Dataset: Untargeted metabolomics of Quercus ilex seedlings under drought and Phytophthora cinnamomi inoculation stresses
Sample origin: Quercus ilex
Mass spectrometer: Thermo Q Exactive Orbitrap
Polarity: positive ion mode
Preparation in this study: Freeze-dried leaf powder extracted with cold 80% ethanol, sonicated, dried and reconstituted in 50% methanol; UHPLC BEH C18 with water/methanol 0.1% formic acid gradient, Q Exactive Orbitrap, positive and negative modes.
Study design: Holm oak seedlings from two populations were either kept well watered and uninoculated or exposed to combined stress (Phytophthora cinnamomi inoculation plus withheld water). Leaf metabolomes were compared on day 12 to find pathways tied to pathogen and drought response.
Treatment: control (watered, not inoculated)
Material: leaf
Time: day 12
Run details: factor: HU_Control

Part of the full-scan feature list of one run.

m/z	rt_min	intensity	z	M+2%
471.346	8.84	3.1e6	1	-
513.339	8.84	2.3e6	1	-
881.419	8.84	2.0e6	1	15
814.493	8.84	1.8e6	1	13
819.449	8.85	1.3e7	1	13
453.335	8.85	9.7e6	1	6
296.219	8.85	2.5e6	1	-
635.414	8.85	2.1e6	1	-
365.265	8.85	1.8e6	1	-
261.182	8.85	1.5e6	1	-
369.297	8.86	4.5e6	1	-
297.182	8.87	3.1e6	1	-
275.200	8.87	1.7e6	1	-
537.266	8.87	4.5e6	1	-
345.239	8.88	3.8e6	1	-
379.245	8.89	1.7e6	1	-
249.182	8.93	4.2e6	1	-
814.493	8.93	1.6e6	1	14
453.335	8.93	1.1e7	1	5
277.179	8.93	6.4e6	1	-
489.356	8.93	5.8e6	1	6
203.106	8.93	4.2e6	1	-
325.271	8.93	3.7e6	1	-
161.096	8.93	3.3e6	1	-
539.282	8.93	3.2e6	1	-
471.346	8.93	3.2e6	1	-
635.414	8.93	2.3e6	1	11
881.419	8.93	2.1e6	1	13
315.135	8.93	1.9e6	1	-
336.253	8.94	3.1e6	1	-
322.237	8.94	1.6e6	1	-
513.339	8.95	2.4e6	1	-
279.156	8.95	1.4e6	1	-
359.240	8.97	8.5e6	1	-
415.211	8.97	7.8e6	1	4
149.096	8.97	6.5e6	1	-
354.284	8.97	4.3e6	1	-
453.166	8.97	3.1e6	1	-
851.396	8.97	2.6e6	1	15
657.396	8.99	3.0e6	1	10
84.959	9.00	1.3e7	-	-
673.391	9.00	8.4e6	1	9
553.297	9.01	6.1e6	1	7
345.239	9.01	4.9e6	1	-
249.182	9.01	5.2e6	1	-
303.195	9.01	1.9e6	1	-
333.203	9.03	2.6e6	1	-
383.276	9.04	3.7e6	1	-
351.229	9.04	2.4e6	1	30
373.211	9.04	2.4e6	1	34
347.255	9.04	2.6e6	1	-
241.177	9.05	3.2e6	1	-
263.198	9.06	1.5e6	1	-
91.054	9.07	2.2e6	-	-
292.224	9.07	1.6e6	1	-
349.271	9.08	2.5e6	-	-
221.117	9.08	2.4e6	1	-
309.205	9.08	1.9e6	1	-
453.335	9.08	2.6e6	1	-
489.356	9.08	1.4e6	1	-
673.391	9.09	1.1e7	1	10
325.271	9.09	1.4e6	-	-
259.166	9.11	2.3e6	1	-
351.252	9.12	1.5e6	1	-
553.297	9.12	7.4e6	1	-
235.169	9.13	8.1e6	1	-
257.151	9.13	1.6e6	-	-
331.187	9.15	1.8e6	1	-
503.260	9.15	2.6e6	1	-
299.161	9.16	1.2e7	1	-
277.179	9.16	6.7e6	1	-
161.096	9.16	1.4e6	1	-
365.265	9.18	2.2e6	1	-
537.266	9.18	1.7e6	1	-
437.192	9.19	7.0e6	1	4
369.297	9.20	5.5e6	1	-
349.271	9.22	2.8e6	1	-
271.166	9.22	1.4e6	1	-
249.184	9.23	2.1e6	1	-
343.295	9.23	5.6e6	1	-
365.277	9.23	5.0e6	1	-
323.221	9.23	4.5e6	1	-
281.172	9.23	1.9e6	1	-
345.203	9.24	8.5e6	1	-
275.273	9.24	1.5e6	1	-
657.396	9.24	1.5e6	1	-
453.335	9.25	3.8e6	1	-
219.174	9.26	1.5e6	1	-
267.156	9.27	2.9e6	1	-
391.245	9.27	6.3e6	1	-
191.085	9.28	5.4e6	1	-
277.119	9.28	2.0e6	1	-
221.151	9.29	2.0e6	1	-
140.068	9.31	2.1e6	-	-
343.224	9.31	1.7e6	1	-
803.454	9.31	1.6e6	1	16
338.266	9.32	1.7e6	1	-
293.283	9.34	3.8e6	1	-
275.273	9.34	1.4e6	1	-
289.177	9.36	1.8e6	1	-
249.185	9.36	1.6e6	1	-
313.213	9.38	2.4e6	1	-
289.153	9.40	3.5e6	1	-
267.171	9.40	1.6e6	1	-
331.151	9.41	1.5e6	1	-
317.114	9.42	1.7e6	-	-
242.284	9.43	4.7e6	1	-
505.276	9.43	1.4e6	1	-
74.096	9.44	4.3e6	-	-
305.211	9.45	8.0e6	1	-
278.247	9.45	1.6e6	-	-
293.283	9.45	1.4e6	1	-
351.099	9.47	7.6e6	1	6
120.979	9.47	4.3e6	-	-
647.260	9.47	2.2e6	1	9
91.054	9.47	2.1e6	-	-
397.095	9.47	1.4e6	1	-
372.216	9.47	1.4e6	1	-
318.240	9.47	6.1e6	1	-
90.976	9.47	4.5e6	-	-
289.153	9.47	2.0e6	1	-
296.258	9.48	1.6e6	1	-
228.268	9.48	3.4e6	1	-
347.255	9.48	1.4e6	1	-
349.270	9.49	1.9e6	1	-
281.172	9.49	4.8e6	1	-
613.276	9.49	3.4e6	1	9
337.234	9.49	1.7e6	-	-
259.190	9.50	1.4e6	1	-
310.235	9.50	2.8e6	-	-
310.200	9.50	1.5e6	1	-
317.114	9.51	1.1e7	1	7
363.111	9.51	9.6e6	1	-
338.232	9.51	5.9e6	1	-
369.128	9.51	3.8e6	1	-
395.137	9.51	3.2e6	1	-
324.216	9.51	3.1e6	1	-
121.028	9.51	2.1e6	-	-
288.253	9.51	1.8e6	-	-
173.984	9.52	2.2e6	-	-
351.286	9.53	2.0e6	1	-
316.284	9.54	2.5e6	1	-
173.984	9.54	2.3e6	-	-
315.192	9.55	3.3e6	1	-
383.203	9.58	3.3e6	1	-
320.255	9.59	8.5e6	1	-
497.359	9.59	1.5e6	1	-
200.201	9.60	1.2e7	1	-
222.182	9.60	9.5e6	1	-
333.173	9.60	2.9e6	1	-
280.263	9.60	2.4e6	1	-
339.190	9.60	2.8e6	1	-
379.178	9.60	1.9e6	1	-
293.208	9.62	3.7e6	1	-
285.242	9.62	1.5e6	1	-
162.991	9.66	2.7e6	-	-
398.214	9.66	2.0e6	1	-
296.258	9.68	1.5e6	1	-
318.240	9.69	7.3e6	1	-
647.339	9.69	5.5e6	1	8
431.255	9.69	3.8e6	1	-
235.166	9.69	1.8e6	-	-
391.262	9.69	1.5e6	1	-
373.252	9.69	1.4e6	1	-
324.214	9.70	2.9e6	1	-
365.265	9.71	3.1e6	1	-
311.126	9.72	2.1e6	1	-
280.263	9.73	3.9e6	1	-
310.237	9.74	6.1e6	1	-
107.049	9.74	1.9e6	-	-
331.166	9.74	1.7e6	1	-
290.232	9.74	2.6e6	-	-
231.159	9.74	2.0e6	1	-
495.344	9.74	1.7e6	1	-
311.161	9.75	2.0e6	1	-
149.023	9.76	5.7e6	-	-
269.208	9.76	6.7e6	1	-
361.234	9.76	1.6e6	1	-
224.056	9.77	2.7e6	-	-
326.378	9.78	1.3e7	1	3
353.302	9.79	1.5e6	1	-
199.169	9.79	3.2e6	1	-
318.240	9.79	2.3e6	-	-
431.255	9.79	1.7e6	1	-
304.248	9.79	1.5e6	-	-
111.117	9.80	1.7e6	-	-
313.234	9.81	3.1e6	1	-
310.168	9.81	2.1e6	1	-
324.214	9.81	3.9e6	1	-
317.208	9.81	2.3e6	1	-
264.172	9.81	1.4e6	-	-
149.023	9.83	4.8e6	-	-
315.156	9.83	3.8e6	1	-
497.359	9.83	8.7e6	1	5
357.260	9.83	2.3e6	1	-
319.224	9.84	5.5e6	1	-
279.231	9.84	3.3e6	1	-
320.255	9.85	3.5e6	1	-
401.287	9.85	1.7e6	1	-
284.331	9.86	4.5e6	1	-
